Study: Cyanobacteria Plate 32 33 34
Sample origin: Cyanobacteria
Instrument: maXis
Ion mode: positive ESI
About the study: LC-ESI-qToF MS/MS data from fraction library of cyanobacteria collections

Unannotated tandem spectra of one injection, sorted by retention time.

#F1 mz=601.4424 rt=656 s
166.128	8
275.197	16
276.206	7
293.206	6
345.208	11
346.203	5
347.216	9
371.240	4
553.448	7
599.420	5
599.469	5
601.440	100

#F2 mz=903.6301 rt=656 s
117.091	10
157.126	8
161.120	10
171.111	9
173.117	7
175.131	12
219.162	9
246.120	9
275.202	7
313.197	8
315.191	72
317.209	29
321.227	8
361.198	8
424.258	10
503.247	8
563.331	9
593.415	11
607.399	13
609.411	23
610.419	15
611.427	15
612.433	8
613.440	8
621.423	14
642.948	9
679.453	8
723.483	10
781.529	8
839.562	7
855.557	8
899.590	12
899.870	8
900.592	13
901.610	21
903.627	100

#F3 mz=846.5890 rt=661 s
103.077	60
115.076	63
117.090	100
129.090	35
147.103	49
157.102	39
173.115	57
175.135	64
186.123	56
219.159	36
233.173	38
251.185	43
277.205	41
291.212	49
321.229	37
447.296	52
448.295	44
491.318	50
505.330	68
533.348	44
549.359	43
562.372	56
563.376	72
607.402	90
608.408	41
649.940	36
651.421	39
665.447	72
679.446	36
709.468	69
723.486	49
724.495	45
811.547	37
825.567	41
826.571	37
843.582	40

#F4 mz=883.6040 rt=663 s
97.066	9
101.060	7
115.075	10
117.091	10
143.109	8
147.102	9
161.117	8
173.119	11
175.133	8
219.160	8
491.314	9
505.336	6
531.237	7
549.240	6
549.368	9
559.235	9
591.260	100
591.895	7
592.260	16
607.404	6
608.266	25
609.270	60
610.276	10
651.427	6
665.447	9
679.443	7
695.451	7
709.465	6
723.479	7
781.533	7
811.536	7
825.549	7
826.550	6
869.559	12
870.572	6
881.631	8

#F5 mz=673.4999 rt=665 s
132.087	6
149.098	3
157.102	3
175.132	5
257.225	4
299.185	3
335.157	3
388.245	4
447.271	70
448.274	12
449.274	5
505.335	4
555.362	5
593.392	4
621.419	3
665.442	6
671.508	6
671.563	7
673.502	100

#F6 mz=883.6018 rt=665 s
103.073	6
133.085	8
157.111	10
161.115	5
173.115	13
175.130	7
219.158	12
233.174	5
375.236	5
433.274	8
476.315	6
491.318	6
535.343	6
540.847	6
549.251	6
549.361	7
550.364	6
559.230	9
591.259	100
592.264	19
593.382	7
607.398	9
608.259	14
609.272	46
609.395	5
610.277	11
651.435	9
665.447	7
723.490	7
753.490	6
767.516	7
781.525	7
863.575	5
869.559	11
879.635	6
880.623	10

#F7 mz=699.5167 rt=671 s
117.092	3
129.093	3
173.114	2
214.152	2
230.148	2
254.111	3
335.149	2
359.224	2
389.245	2
415.265	2
447.271	48
448.277	13
449.276	3
482.304	2
491.318	2
505.341	1
535.354	2
563.385	2
620.457	2
665.455	2
696.423	2
696.472	2
697.441	3
699.517	100

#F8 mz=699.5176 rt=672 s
149.019	1
172.104	2
254.098	1
261.147	1
291.215	1
295.266	2
296.267	1
303.232	1
335.146	1
415.267	1
416.281	1
447.273	60
447.491	1
448.275	14
449.279	3
450.287	1
465.323	1
549.349	1
651.430	1
678.453	1
679.461	1
695.573	1
696.476	1
696.564	1
697.452	1
697.514	2
699.518	100

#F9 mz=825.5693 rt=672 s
115.074	25
117.093	30
165.114	20
173.119	23
175.134	46
233.177	19
389.254	24
424.279	20
431.283	26
447.292	33
491.322	20
505.334	28
533.343	22
549.356	24
562.363	24
563.378	29
607.401	38
621.418	38
651.430	28
652.436	28
665.444	36
679.466	41
709.474	34
723.486	47
737.505	29
767.512	25
781.529	35
795.541	20
820.322	21
822.234	28
823.062	20
823.307	26
823.349	21
823.556	41
823.894	38
825.571	100

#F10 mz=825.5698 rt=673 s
97.065	35
103.075	22
115.076	20
117.091	62
165.113	39
175.137	34
233.175	23
389.250	31
446.284	23
447.296	43
491.319	30
505.333	29
511.332	19
518.344	38
549.361	43
562.363	22
563.382	44
607.403	41
621.420	26
651.425	20
665.442	49
679.457	40
709.468	21
723.484	52
724.492	24
737.502	31
767.512	22
781.535	39
782.539	21
812.555	20
822.566	19
823.079	23
823.496	34
823.553	35
823.887	77
825.569	100

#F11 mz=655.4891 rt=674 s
161.118	2
175.113	2
296.266	2
317.202	3
403.245	79
403.300	5
404.249	11
405.254	3
411.355	2
475.285	2
653.411	2
653.490	4
653.588	2
655.492	100

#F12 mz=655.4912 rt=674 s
277.210	1
291.117	1
371.242	1
403.246	70
403.479	1
404.249	19
405.252	3
413.268	1
449.330	1
608.410	2
652.426	1
653.440	1
653.481	4
655.492	100

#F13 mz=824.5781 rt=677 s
115.076	50
117.093	50
157.121	41
165.112	36
173.117	42
175.133	61
219.159	36
233.177	34
389.252	36
402.261	42
447.294	35
473.305	33
477.302	37
491.324	35
505.336	46
549.367	33
563.377	54
569.375	37
607.402	100
621.417	51
622.420	39
651.434	42
665.448	77
679.461	39
723.484	57
724.487	53
737.501	50
767.517	35
781.531	49
795.546	34
821.822	33
822.240	47
822.325	33
822.571	62
822.776	35
824.577	73

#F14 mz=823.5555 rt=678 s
99.082	25
117.091	54
157.105	26
165.114	27
173.117	32
175.134	52
219.158	24
233.175	26
389.252	29
424.276	42
447.294	25
482.314	26
491.324	34
505.340	29
511.335	34
540.362	26
549.359	34
550.365	24
563.373	43
569.877	28
607.404	32
621.421	31
651.427	27
665.453	44
677.439	28
679.459	34
709.465	37
723.492	34
724.495	31
737.506	27
767.513	62
781.531	37
820.588	28
821.067	31
821.569	47
823.554	100

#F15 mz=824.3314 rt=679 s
103.076	63
115.076	52
117.091	44
161.117	46
173.116	80
175.133	79
186.125	44
237.156	58
273.182	41
433.275	51
447.291	67
453.295	43
491.317	52
505.335	43
540.349	41
549.363	66
563.377	90
569.372	60
593.387	50
607.406	50
621.416	88
648.429	42
651.430	62
665.447	79
666.448	49
723.490	94
724.487	46
737.502	59
781.540	57
795.547	44
821.063	47
821.574	71
821.901	40
822.245	51
822.573	52
824.329	100

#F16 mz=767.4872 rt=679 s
97.063	4
115.077	4
117.094	4
163.039	5
174.127	4
175.135	5
186.125	4
215.146	4
252.161	5
266.182	4
277.189	5
295.205	4
331.206	4
389.248	4
431.273	4
453.291	4
465.260	20
466.268	8
482.807	4
505.332	6
506.337	4
562.869	4
563.370	8
569.374	4
576.374	4
607.407	5
621.419	4
635.421	4
679.456	4
680.456	4
723.484	6
764.761	5
765.029	6
765.275	4
765.525	4
767.488	100

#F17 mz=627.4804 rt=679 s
371.242	100
372.246	18
373.247	5
625.448	5
627.479	36

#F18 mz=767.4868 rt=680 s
103.076	8
113.056	6
115.072	8
159.099	6
175.130	10
179.114	7
205.143	9
233.171	6
250.164	7
266.179	7
389.255	6
447.294	11
465.258	19
466.262	8
491.301	8
505.334	9
540.347	7
562.365	6
589.890	7
591.379	7
594.389	7
604.917	6
607.401	6
621.420	7
663.424	6
664.925	6
714.486	6
721.469	7
723.489	8
737.498	10
753.486	7
764.520	7
765.049	6
765.286	7
765.502	6
767.485	100

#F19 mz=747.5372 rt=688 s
173.120	3
230.155	2
237.156	2
255.234	4
256.235	9
266.185	2
267.179	3
299.183	2
375.235	2
385.267	3
395.267	2
417.259	2
419.266	2
431.272	2
433.292	3
447.294	3
453.302	2
460.288	2
563.381	2
568.365	2
579.369	3
598.884	3
607.403	3
637.406	2
666.453	2
679.466	4
709.374	2
709.468	4
723.490	2
743.499	3
743.579	7
744.582	4
745.089	3
745.306	2
745.579	5
747.537	100

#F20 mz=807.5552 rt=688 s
117.091	12
161.116	5
175.129	9
219.161	6
233.176	5
266.174	6
281.246	6
388.239	5
389.252	8
413.268	6
416.387	100
416.453	7
417.390	32
418.395	6
447.289	7
460.302	5
503.337	5
505.334	5
511.836	5
524.675	5
540.344	6
547.357	5
581.382	5
593.391	5
608.404	7
620.401	5
621.410	6
679.459	6
685.440	5
723.481	9
767.513	8
803.589	6
804.550	6
805.574	9
805.881	6
807.561	8

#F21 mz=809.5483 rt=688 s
97.065	5
117.093	12
143.105	7
161.116	6
173.119	6
175.135	6
233.171	5
281.247	15
291.220	7
416.386	100
417.390	36
418.388	5
424.279	4
433.281	5
491.313	6
504.317	5
505.338	12
549.365	7
579.380	6
602.401	6
607.400	4
619.394	5
621.407	8
643.445	5
651.432	6
652.423	6
665.444	6
679.457	5
709.473	7
723.481	6
766.280	5
779.511	5
805.516	5
807.549	8
807.905	5
809.542	8

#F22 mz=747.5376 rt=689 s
117.092	3
143.116	4
179.118	4
186.124	3
201.125	4
233.177	3
255.232	4
257.833	5
446.275	6
447.304	4
468.803	3
478.972	3
491.309	4
504.332	3
506.338	3
525.341	3
549.359	7
555.366	3
563.383	5
565.363	4
575.373	3
593.389	3
607.404	4
621.408	6
629.405	4
665.442	5
679.458	4
695.453	5
709.475	4
722.496	4
743.476	4
743.522	4
743.590	5
744.553	4
745.578	6
747.539	100

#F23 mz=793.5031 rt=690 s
103.077	8
115.079	10
117.093	12
175.132	13
231.159	7
305.203	6
395.244	7
447.293	7
460.814	6
465.257	16
466.263	8
491.278	18
492.278	9
536.347	6
547.353	9
548.363	8
555.365	9
562.359	9
563.375	7
569.376	6
607.408	8
665.450	12
679.462	9
722.484	8
723.484	7
781.529	6
789.298	6
789.615	6
790.041	12
790.278	25
790.543	15
790.787	17
791.284	8
791.471	7
791.547	8
793.502	100

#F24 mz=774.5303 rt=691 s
143.107	59
161.115	100
173.116	49
208.135	61
402.273	51
420.271	49
433.270	45
447.303	59
451.338	46
491.324	45
512.344	60
535.337	48
541.352	47
547.865	49
549.359	48
561.361	45
562.372	47
563.374	51
568.365	54
575.387	52
577.375	59
583.377	44
586.436	50
591.395	43
607.404	71
621.425	48
628.911	52
633.409	62
665.438	42
679.461	64
723.489	88
742.487	56
750.624	47
770.594	44
771.526	56
772.543	69

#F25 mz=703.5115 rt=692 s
157.101	1
175.129	1
255.230	2
256.238	2
257.240	2
389.254	2
447.273	1
448.285	2
533.338	1
665.447	3
666.447	2
699.557	4
700.522	2
700.565	3
701.547	5
703.512	100

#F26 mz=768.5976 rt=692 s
103.076	5
115.076	4
117.087	3
186.124	7
199.128	4
219.156	4
233.190	9
255.156	3
273.187	3
277.211	4
281.247	100
282.251	30
283.256	5
357.766	4
389.250	4
453.292	7
461.319	3
491.317	4
535.349	4
549.354	4
551.366	3
564.379	5
587.368	4
591.383	6
593.384	4
651.434	4
665.446	4
679.448	5
695.458	4
699.452	4
709.478	4
723.494	6
764.519	5
765.488	5
766.499	3
768.596	55

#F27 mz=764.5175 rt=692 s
173.117	9
176.137	11
179.118	10
205.144	9
233.185	9
244.166	9
281.248	100
282.248	17
359.222	10
389.244	11
433.273	10
447.295	11
453.283	11
489.319	12
505.335	10
525.845	9
548.361	9
549.366	10
576.369	10
584.381	11
598.395	10
607.401	20
608.410	10
665.443	14
679.459	13
693.456	9
710.467	11
720.466	12
723.493	11
759.490	9
760.525	11
760.834	11
761.186	12
761.531	18
762.509	10
764.514	23

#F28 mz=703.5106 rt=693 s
108.088	2
115.075	2
186.123	2
255.161	3
256.235	5
438.289	2
475.304	3
475.811	2
505.328	2
563.364	2
651.423	2
679.444	2
699.555	3
700.440	2
700.521	3
701.423	2
701.546	7
703.511	100

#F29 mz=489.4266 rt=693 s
488.435	3
488.668	2
489.427	100

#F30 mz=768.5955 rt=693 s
117.091	7
143.107	9
175.134	9
233.186	14
237.225	5
255.158	5
281.247	100
282.250	23
303.925	6
331.212	5
339.219	6
375.241	6
444.287	5
460.305	6
482.317	7
491.310	5
525.332	6
533.350	6
535.333	8
593.384	5
599.392	6
607.408	9
613.866	6
627.422	6
640.951	7
651.422	5
665.454	6
666.440	7
681.430	6
695.453	6
710.476	6
720.991	5
739.458	6
765.475	9
766.479	7
768.594	46

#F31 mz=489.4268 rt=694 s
471.798	5
489.427	100

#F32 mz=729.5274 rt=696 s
219.156	1
233.187	1
263.183	1
281.246	3
282.251	3
283.254	1
315.872	1
424.275	1
447.277	1
473.306	1
475.299	2
489.813	1
491.319	1
494.566	1
555.351	1
577.358	1
642.417	1
665.448	2
679.457	1
685.427	1
686.437	1
709.462	1
725.578	2
726.564	2
727.528	2
729.528	100

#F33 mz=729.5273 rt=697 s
101.080	1
117.092	2
157.121	1
161.126	1
175.135	1
219.161	1
233.175	3
263.193	1
282.250	3
283.247	2
315.210	2
369.240	1
388.238	1
389.249	2
447.275	2
491.330	1
504.328	2
505.328	3
506.335	2
517.857	1
535.346	2
549.361	2
607.402	2
640.427	1
650.427	1
665.446	3
669.453	1
685.435	2
686.447	2
723.495	2
723.641	1
725.530	3
725.577	2
726.527	2
727.551	3
729.529	100

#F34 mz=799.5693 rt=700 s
101.079	3
117.091	4
143.107	4
161.117	6
175.130	4
179.110	4
219.154	4
233.172	4
307.265	5
308.264	6
389.256	3
447.304	4
460.305	5
475.308	6
489.809	4
511.836	4
563.373	4
564.381	4
569.369	5
598.391	5
607.405	5
621.415	10
665.442	8
679.472	4
695.462	4
713.478	4
724.492	5
735.491	4
738.507	4
756.884	4
781.529	8
795.540	4
796.554	4
797.553	4
797.614	4
799.571	100

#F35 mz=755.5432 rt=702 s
157.122	2
183.097	2
199.135	1
215.150	1
233.172	1
269.247	4
277.217	1
307.263	4
308.266	2
313.198	2
343.212	2
380.248	2
417.259	1
433.277	1
447.293	2
448.296	1
491.318	1
496.329	1
525.347	1
535.352	1
549.359	1
554.869	2
562.872	1
607.396	1
620.432	1
621.421	3
640.471	1
665.444	1
687.514	1
709.478	1
723.488	2
737.501	2
751.589	2
752.591	2
753.569	2
755.542	100

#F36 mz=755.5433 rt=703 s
97.063	1
117.092	2
147.102	1
175.132	1
186.128	1
215.144	1
243.159	1
269.246	3
273.181	1
307.263	2
389.251	2
447.298	1
460.303	1
467.298	1
503.315	1
505.335	1
517.334	1
526.835	1
547.357	1
549.361	1
563.372	1
566.384	1
607.403	1
622.420	1
665.444	1
679.465	1
708.966	1
723.478	1
724.479	1
736.489	1
737.503	2
751.594	1
752.593	1
753.544	1
753.595	1
755.544	100

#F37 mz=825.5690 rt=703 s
115.077	21
117.091	36
147.102	18
157.100	16
161.119	20
173.117	23
175.130	29
186.122	19
233.174	25
433.274	46
446.781	20
447.289	24
491.318	25
505.333	26
540.858	18
549.362	17
563.372	16
564.380	23
598.402	19
607.404	36
621.420	23
665.438	30
679.464	24
709.468	26
710.479	21
723.481	60
724.490	16
765.999	19
767.510	53
768.514	17
781.528	18
782.530	15
820.323	20
823.093	16
823.328	17
825.568	100

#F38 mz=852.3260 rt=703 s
115.078	12
117.090	16
159.101	13
161.119	13
175.130	16
233.172	13
331.208	12
395.253	13
433.281	11
447.292	15
491.316	14
505.333	11
518.341	12
549.361	17
562.364	15
569.884	15
607.400	17
621.414	13
651.425	14
665.447	23
709.466	12
723.487	25
724.497	19
737.509	18
767.517	20
781.518	18
782.534	11
840.577	11
848.615	14
849.089	11
849.592	24
849.839	11
850.102	24
850.348	19
850.595	13
852.330	100

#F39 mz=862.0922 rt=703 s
97.064	20
117.090	32
157.103	27
161.121	37
175.132	24
179.118	27
288.195	18
331.210	24
389.256	20
433.275	22
447.285	20
491.321	19
504.321	26
562.368	19
563.376	29
569.384	24
584.389	21
593.381	18
607.405	20
620.409	22
621.410	32
665.447	19
671.437	38
695.452	18
722.462	21
723.491	45
737.500	21
753.494	21
768.519	20
781.538	26
811.542	20
825.563	32
826.561	43
855.595	23
858.578	26
862.099	100

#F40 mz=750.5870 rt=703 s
107.085	5
109.100	8
117.091	8
121.103	5
147.078	6
161.116	6
165.091	10
173.116	5
215.143	12
219.160	5
233.183	5
234.195	6
241.175	6
307.264	100
308.267	12
309.268	9
331.210	6
388.240	7
393.253	6
444.300	5
460.304	5
467.308	5
489.320	6
563.382	5
607.402	6
621.419	14
622.422	9
642.407	6
649.931	6
679.455	7
680.463	6
681.457	12
722.483	5
737.507	6
747.535	9
750.587	75
